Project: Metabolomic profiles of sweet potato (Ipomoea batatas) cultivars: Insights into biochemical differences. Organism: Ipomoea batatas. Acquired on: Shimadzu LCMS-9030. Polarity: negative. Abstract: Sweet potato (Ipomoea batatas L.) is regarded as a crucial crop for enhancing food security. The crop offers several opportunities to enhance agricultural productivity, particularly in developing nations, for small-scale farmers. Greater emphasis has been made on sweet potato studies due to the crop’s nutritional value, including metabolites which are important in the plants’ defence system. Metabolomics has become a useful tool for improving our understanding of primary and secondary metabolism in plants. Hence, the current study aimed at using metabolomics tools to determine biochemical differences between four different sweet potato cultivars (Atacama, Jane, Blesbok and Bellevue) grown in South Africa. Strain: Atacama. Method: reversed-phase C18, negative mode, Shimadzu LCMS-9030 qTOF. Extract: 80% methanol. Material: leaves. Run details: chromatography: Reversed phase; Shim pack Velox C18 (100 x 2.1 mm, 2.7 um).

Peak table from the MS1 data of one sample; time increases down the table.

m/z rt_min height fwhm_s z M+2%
162.8391 0.49 1.8e3 1 - -
160.8415 0.50 1.6e3 1 - -
226.9660 0.50 2.6e3 1 1 -
275.9060 0.50 2.0e3 2 - -
408.9342 0.50 1.3e3 1 - -
322.9418 0.50 2.3e3 2 - -
304.9097 0.50 1.4e3 2 - -
389.8872 0.51 1.9e3 2 - -
458.8717 0.51 1.4e3 2 1 -
288.9368 0.51 1.3e3 4 - -
324.9395 0.51 1.2e3 1 - -
376.9112 0.51 2.5e3 2 - -
378.9091 0.51 2.4e3 2 - -
418.8905 0.51 2.0e3 2 - -
495.9096 0.51 1.4e3 3 - -
392.9198 0.51 1.3e3 2 - -
381.9286 0.51 1.3e3 3 - -
456.9259 0.51 1.2e3 3 - -
390.8912 0.51 1.1e3 2 - -
496.9074 0.51 1.7e3 3 - -
377.9124 0.51 1.2e3 2 - -
462.8963 0.51 1.1e3 2 - -
503.8690 0.51 1.1e3 1 - -
572.8689 0.51 1.0e3 2 - -
464.8952 0.52 1.2e3 1 - -
506.8778 0.52 1.1e3 2 - -
490.8939 0.52 1.1e3 1 - -
586.9052 0.52 4.5e3 2 - -
541.9043 0.52 4.3e3 2 - -
558.9099 0.52 2.3e3 1 - -
402.9169 0.52 2.1e3 3 1 51
702.8859 0.52 2.0e3 1 - -
559.9118 0.52 2.0e3 1 - -
816.8665 0.52 1.9e3 1 1 -
629.8869 0.52 1.9e3 2 - -
655.8874 0.52 1.8e3 2 - -
672.8885 0.52 1.6e3 1 - -
646.8959 0.52 1.5e3 2 - -
786.8694 0.52 1.5e3 1 - -
761.8765 0.52 1.5e3 1 - -
762.8723 0.52 1.3e3 1 - -
744.8759 0.52 1.1e3 1 - -
743.8716 0.52 1.1e3 1 - -
900.8520 0.52 1.1e3 1 - -
574.8670 0.52 1.1e3 2 - -
588.9052 0.52 4.1e3 2 1 38
359.9457 0.52 4.0e3 2 - -
587.9067 0.52 3.6e3 2 - -
628.8866 0.52 2.4e3 2 - -
627.8885 0.52 2.3e3 2 - -
759.8766 0.52 2.3e3 1 - -
654.8860 0.52 2.2e3 2 - -
560.9085 0.52 2.0e3 1 1 -
874.8547 0.52 1.9e3 1 1 -
645.8949 0.52 1.8e3 1 - -
787.8707 0.52 1.7e3 1 - -
630.8900 0.52 1.6e3 1 - -
703.8859 0.52 1.5e3 1 1 -
657.8853 0.52 1.5e3 1 1 -
701.8878 0.52 1.4e3 1 - -
901.8504 0.52 1.3e3 1 - -
714.8751 0.52 1.2e3 1 - -
675.8923 0.52 1.2e3 1 - -
614.9003 0.52 1.1e3 1 - -
700.8830 0.52 1.1e3 1 - -
360.9431 0.53 4.5e3 2 1 -
513.9068 0.53 3.4e3 2 - -
902.8502 0.53 2.4e3 1 1 64
730.8827 0.53 2.3e3 1 1 62
656.8859 0.53 2.2e3 2 - -
788.8691 0.53 2.2e3 1 1 -
873.8501 0.53 1.8e3 1 - -
930.8449 0.53 1.7e3 1 1 70
846.8574 0.53 1.6e3 1 - -
616.8992 0.53 1.4e3 1 - -
988.8305 0.53 1.3e3 1 - -
741.8708 0.53 1.3e3 1 - -
712.8542 0.53 1.7e3 1 1 -
742.8724 0.53 1.5e3 1 - -
672.8672 0.53 3.0e3 1 1 -
560.8887 0.53 2.7e3 1 - -
671.8663 0.53 2.5e3 1 - -
494.9083 0.53 2.2e3 3 - -
454.9275 0.53 2.1e3 3 - -
842.8133 0.53 1.3e3 1 1 -
382.9260 0.53 1.2e3 3 - -
470.9017 0.54 3.4e3 1 1 -
642.8520 0.54 3.4e3 1 1 -
710.8392 0.54 2.3e3 1 1 -
668.8444 0.54 2.2e3 1 1 -
380.9268 0.54 2.0e3 3 - -
641.8486 0.54 1.9e3 1 - -
625.8688 0.54 1.8e3 1 - -
728.8269 0.54 1.6e3 1 - -
397.9028 0.54 1.3e3 1 - -
446.9022 0.54 1.1e3 1 - -
510.8830 0.54 4.3e3 1 - -
538.8891 0.54 3.5e3 1 - -
340.9469 0.54 2.6e3 2 - -
528.8676 0.54 2.2e3 1 - -
539.8897 0.54 2.1e3 1 - -
726.8087 0.54 2.0e3 1 - -
596.8585 0.54 1.9e3 1 - -
398.8999 0.54 1.6e3 1 - -
526.8685 0.54 1.6e3 1 - -
640.8268 0.54 3.7e3 1 - -
356.9209 0.54 3.3e3 2 1 41
638.8248 0.54 2.5e3 1 1 -
622.8511 0.54 2.2e3 1 1 -
706.8125 0.54 2.1e3 1 - -
560.8202 0.54 1.6e3 1 - -
130.9832 0.54 1.5e3 3 - -
476.8593 0.54 1.5e3 1 1 -
408.9346 0.54 1.3e3 1 - -
630.8006 0.54 1.1e3 2 - -
114.9884 0.55 4.4e3 4 - -
508.8704 0.55 4.0e3 1 1 -
524.8441 0.55 4.0e3 1 1 74
592.8327 0.55 2.9e3 1 1 93
278.9157 0.55 2.0e3 1 - -
722.7857 0.55 2.0e3 1 - -
724.7865 0.55 1.9e3 1 - -
676.7938 0.55 1.8e3 1 - -
446.8406 0.55 1.7e3 1 - -
444.8810 0.55 1.7e3 1 - -
576.8578 0.55 1.5e3 1 - -
644.7802 0.55 1.4e3 1 - -
628.8074 0.55 1.4e3 1 - -
660.8173 0.55 1.4e3 1 - -
614.7638 0.55 1.3e3 1 - -
492.8961 0.55 1.3e3 1 - -
646.7765 0.55 1.3e3 1 - -
362.8782 0.55 1.3e3 1 - -
430.8644 0.55 1.2e3 1 - -
578.8591 0.55 1.2e3 1 - -
712.7661 0.55 1.1e3 1 - -
310.9277 0.55 4.1e3 1 - -
608.8058 0.55 2.7e3 1 1 67
378.9156 0.55 2.0e3 1 - -
478.8523 0.55 1.7e3 1 - -
248.8970 0.55 1.6e3 2 - -
294.9529 0.55 1.6e3 1 - -
562.8159 0.55 1.5e3 1 - -
516.8218 0.55 1.4e3 2 - -
336.1299 0.55 1.3e3 2 - -
448.8348 0.55 1.2e3 2 - -
514.8255 0.55 1.2e3 1 - -
684.7434 0.55 1.2e3 1 - -
694.7684 0.55 1.1e3 1 - -
714.7612 0.55 1.1e3 1 - -
546.8407 0.55 1.1e3 1 - -
382.1356 0.56 3.3e3 2 1 -
598.7843 0.56 1.8e3 1 - -
332.8598 0.56 1.7e3 2 - -
416.8221 0.56 1.4e3 1 - -
692.7670 0.56 1.4e3 1 - -
600.7804 0.56 1.3e3 1 - -
530.8025 0.56 1.1e3 1 - -
312.9266 0.56 1.1e3 1 - -
112.9852 0.56 2.1e3 2 - -
280.9093 0.56 1.8e3 2 - -
402.8326 0.56 1.3e3 2 - -
364.8710 0.56 1.4e3 2 - -
384.8610 0.56 1.4e3 1 - -
128.9591 0.57 4.0e3 2 - -
296.8828 0.57 1.7e3 2 - -
401.0166 0.57 1.2e3 2 - -
545.1135 0.57 2.8e3 2 1 -
415.1462 0.58 4.2e3 3 - -
220.0829 0.58 1.4e3 2 - -
104.0350 0.58 1.3e3 2 - -
118.9304 0.58 1.1e3 1 - -
455.1014 0.58 2.0e3 2 - -
555.0394 0.58 1.3e3 2 - -
113.0240 0.58 2.7e3 9 - -
539.0624 0.58 1.0e3 1 - -
461.0473 0.59 4.1e3 2 - -
259.0433 0.59 3.8e3 1 - -
453.1157 0.59 3.3e3 1 - -
119.0346 0.59 2.8e3 6 - -
146.0456 0.59 2.3e3 5 - -
284.0992 0.59 1.6e3 2 - -
275.0176 0.59 4.2e3 2 - -
463.0454 0.59 2.1e3 2 - -
143.0345 0.59 2.0e3 6 - -
545.0119 0.59 1.0e3 2 - -
299.0986 0.59 2.9e3 25 - -
446.1532 0.59 2.4e3 1 - -
460.1679 0.59 2.2e3 1 - -
264.9890 0.59 2.1e3 3 - -
298.1147 0.59 1.6e3 2 - -
253.0931 0.59 1.6e3 15 - -
537.0679 0.59 1.2e3 1 - -
452.1266 0.59 1.1e3 5 - -
473.1636 0.59 1.1e3 2 - -
367.1056 0.60 1.5e3 1 - -
335.0390 0.60 1.5e3 1 - -
266.9862 0.60 1.1e3 4 - -
523.0418 0.60 1.0e3 3 - -
447.1368 0.60 3.5e3 1 - -
